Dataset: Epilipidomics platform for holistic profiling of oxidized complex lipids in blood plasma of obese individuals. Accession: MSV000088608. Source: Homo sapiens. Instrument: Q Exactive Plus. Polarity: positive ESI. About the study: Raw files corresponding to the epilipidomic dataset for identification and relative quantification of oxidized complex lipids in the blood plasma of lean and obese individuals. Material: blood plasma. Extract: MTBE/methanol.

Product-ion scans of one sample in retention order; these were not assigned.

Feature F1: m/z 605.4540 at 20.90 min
strong (>30%): 57.0708 78.0416 81.0705 136.0433 155.1085 237.1096 296.8018 326.3037 341.8874 554.5140

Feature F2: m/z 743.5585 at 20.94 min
strong (>30%): 375.2138
medium (5-30%): 227.9064 357.2043 743.5535
weak (<5%): 57.0708 67.0551 69.0704 81.0704 95.0859 109.1011 113.9892 121.1018 123.1173 135.1168 147.1166 161.1323 182.9862 228.9996 282.7777 369.3469 375.1652 375.2622 497.2667 520.4083 636.1147 644.6670

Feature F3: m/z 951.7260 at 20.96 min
strong (>30%): 71.0456 73.9641 90.8765 121.0882 132.9816 154.1989 227.2005 343.8312 462.2397 494.8802 522.0602 562.5699 594.6473 743.5468

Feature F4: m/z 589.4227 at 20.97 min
strong (>30%): 81.0706 105.0960 108.0895 152.8183 185.1531 193.0133 221.1144 251.1419 319.1517 580.0530

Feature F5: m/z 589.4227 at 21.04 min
strong (>30%): 87.0448 95.0858 193.0134 221.1141 436.0400 513.1569

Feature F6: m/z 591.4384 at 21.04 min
strong (>30%): 71.3660
medium (5-30%): 50.5304 69.0707 71.0863 76.8361 81.0705 97.7029 97.7093 150.5452 307.4349

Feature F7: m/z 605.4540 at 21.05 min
strong (>30%): 57.0708 69.0706 83.0864 367.8747 472.8695 517.4605

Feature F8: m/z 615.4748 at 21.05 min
strong (>30%): 50.9938 56.8896 58.9649 85.9544 89.0604 109.0583 119.8553 279.8718 307.2127 479.8400

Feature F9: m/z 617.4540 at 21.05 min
strong (>30%): 55.0551 69.0708 73.0289 81.0705 83.0862 95.0858 97.1013 107.9770 186.9353 212.2270

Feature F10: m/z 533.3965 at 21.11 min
strong (>30%): 55.0188 57.0709 71.0863 107.0488 143.0156 163.1118 164.1152 263.1645 333.2723 433.1525 522.4279

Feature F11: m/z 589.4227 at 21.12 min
strong (>30%): 71.3785
medium (5-30%): 52.0282 65.1739 97.7050 130.3362 542.8364

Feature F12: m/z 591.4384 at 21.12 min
strong (>30%): 52.9423 57.0706 182.2147 235.0921 273.9130

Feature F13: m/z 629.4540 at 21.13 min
strong (>30%): 71.3350
medium (5-30%): 62.2708 65.2087 71.3395 97.7063 129.5736 150.5893 208.5502 337.8215 403.7427

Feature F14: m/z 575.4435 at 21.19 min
strong (>30%): 52.9342 67.0551 71.0861 81.0705 95.0860 109.1015 112.1196 375.7470 403.8958

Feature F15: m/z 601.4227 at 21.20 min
strong (>30%): 60.0566 67.0551 69.0707 71.0499 81.0193 81.0705 83.0858 89.0606 93.0704 95.0859 109.1016 119.8790 121.1011 267.2310 300.2733 440.3844

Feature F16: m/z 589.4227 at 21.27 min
strong (>30%): 55.8953 81.0708 103.9683 108.9647 116.8864 275.2483

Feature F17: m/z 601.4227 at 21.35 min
strong (>30%): 57.0709 63.0768 69.0708 71.0865 89.0605 95.0861 149.9719 207.0646 233.1148

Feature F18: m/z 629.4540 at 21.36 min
strong (>30%): 76.9659 136.1077 163.0636 314.6883

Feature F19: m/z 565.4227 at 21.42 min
strong (>30%): 282.2787 310.3102
medium (5-30%): 281.2944 309.3264
weak (<5%): 57.0708 67.0550 69.0708 95.9467 128.8351 182.1618 282.2529 299.3061 324.2237 327.3373 378.0249 420.4048

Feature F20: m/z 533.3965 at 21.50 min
strong (>30%): 52.8947 57.0707 109.1017 118.8609 133.8950 161.0665 189.1911 263.1662 353.7380

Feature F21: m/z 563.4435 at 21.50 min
strong (>30%): 55.9112 57.0708 71.0864 81.0708 83.0859 95.0853 144.9153 195.0999 209.1171 268.2478 283.9409

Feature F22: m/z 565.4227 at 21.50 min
strong (>30%): 282.2789 310.3102
medium (5-30%): 281.2950 309.3261
weak (<5%): 57.0708 61.0769 71.0863 73.9490 81.0705 299.3055 327.3373

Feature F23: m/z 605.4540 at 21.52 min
strong (>30%): 55.0550 57.0707 67.0550 69.0703 83.0859 85.9425 95.0860 139.8715

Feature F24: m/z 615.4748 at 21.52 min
strong (>30%): 57.0711 85.1023 89.0602 109.1019 278.0299 316.8110

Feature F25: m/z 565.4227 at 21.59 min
strong (>30%): 282.2791 310.3102
medium (5-30%): 281.2948 309.3268
weak (<5%): 57.0709 71.0860 79.8867 282.2477 286.3099 299.3043 327.3347 384.0673

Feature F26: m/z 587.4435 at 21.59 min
strong (>30%): 95.0857 105.9938 108.0174 117.8742 118.9829 161.1317

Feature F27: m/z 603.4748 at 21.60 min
strong (>30%): 57.9371 65.0911 67.0551 69.0707 81.0702 83.0861 95.0859 297.9781 299.8181

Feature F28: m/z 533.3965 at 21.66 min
strong (>30%): 107.0495 108.0529
medium (5-30%): 57.0708 71.0864 109.0561 149.0597 150.0633 163.1117 164.1151
weak (<5%): 58.0742 72.0896 85.1018 86.1050 121.0651 122.0683 151.0658 165.1180 167.0699 206.1260 219.1740 220.1774 263.1645

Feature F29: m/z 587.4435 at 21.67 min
strong (>30%): 81.0708 81.9640 86.0852 227.8725 514.3832

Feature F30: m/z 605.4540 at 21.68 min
strong (>30%): 57.0708 74.0973
medium (5-30%): 71.0863 81.0705 95.0864 596.6429

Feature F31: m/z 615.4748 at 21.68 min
strong (>30%): 84.9120 335.1527 353.1627
medium (5-30%): 89.0600 250.1373 278.9391 286.2809 327.2575 406.8411

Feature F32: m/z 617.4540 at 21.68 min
strong (>30%): 86.0970
medium (5-30%): 68.0648 86.9090 87.1004 100.9764 154.1772 154.1899 154.8452 174.1013 320.9198

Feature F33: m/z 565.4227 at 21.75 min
strong (>30%): 282.2794 310.3100
medium (5-30%): 57.0706 123.0434 281.2952 403.0660

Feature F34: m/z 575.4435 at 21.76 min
strong (>30%): 81.0709 95.0857 149.1319 260.0766 324.7054

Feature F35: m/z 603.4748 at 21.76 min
strong (>30%): 57.0710 69.0708 81.0705 83.0859 95.0859 154.9027 239.8504 299.0561 385.3788 587.8065

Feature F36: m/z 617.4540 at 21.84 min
strong (>30%): 86.0970 170.0635 319.2035 350.1731 383.0277 407.2297 433.2978

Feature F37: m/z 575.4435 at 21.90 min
strong (>30%): 57.0707 67.0549 69.0897 81.0704 165.7929 238.9847 298.1949 342.7446 346.4215 353.3384

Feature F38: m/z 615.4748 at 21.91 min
strong (>30%): 57.0708 84.9118 89.0601 233.9646 234.1038 354.8505

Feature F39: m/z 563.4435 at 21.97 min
strong (>30%): 50.9044 57.0708 69.0707 72.9858 95.0859 107.0492 109.1016 135.9353 149.0594 209.1178 217.8011 331.1406 334.7241 511.2246

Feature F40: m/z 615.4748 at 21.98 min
strong (>30%): 69.0710 84.9118 89.0604 161.1688 216.0227 247.1310 335.1523

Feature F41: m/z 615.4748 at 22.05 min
strong (>30%): 67.0554 73.9973 84.9119 89.0602 109.1026 317.9753

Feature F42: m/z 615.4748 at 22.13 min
strong (>30%): 87.9953 89.0605 275.1699 282.8808 384.7627

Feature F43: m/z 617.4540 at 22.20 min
strong (>30%): 81.0709 86.0969 95.0855
medium (5-30%): 165.8577

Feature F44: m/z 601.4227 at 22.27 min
strong (>30%): 71.8833 89.0604 95.0860 122.0230 250.1793 567.7459

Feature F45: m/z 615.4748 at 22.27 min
strong (>30%): 68.0977 89.0604 256.8542 347.1171

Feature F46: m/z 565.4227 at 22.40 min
strong (>30%): 57.0708 71.0863 81.0704 85.1018 95.0859 97.1017 109.1012 205.8691 282.2786 310.3098
medium (5-30%): 114.9650 382.7937 551.9677

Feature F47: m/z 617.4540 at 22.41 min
strong (>30%): 67.0550 86.0971 92.9799 95.0862 275.3416 371.8811 556.8130

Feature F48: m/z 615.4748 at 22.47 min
strong (>30%): 57.0568 57.0708 89.0604 184.0406 362.9696

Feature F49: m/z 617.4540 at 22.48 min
strong (>30%): 86.0970 407.1008
medium (5-30%): 270.0060 298.2367

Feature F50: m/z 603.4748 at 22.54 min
strong (>30%): 55.0552 57.0704 67.0551 69.0706 73.0289 81.0706 83.0862 95.0860 107.0859 109.1017 211.0054 262.2526 263.2567
medium (5-30%): 171.1399 210.9763

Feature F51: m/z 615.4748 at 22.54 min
strong (>30%): 84.9114 157.8906 174.1886 350.7265 434.4716 492.9736
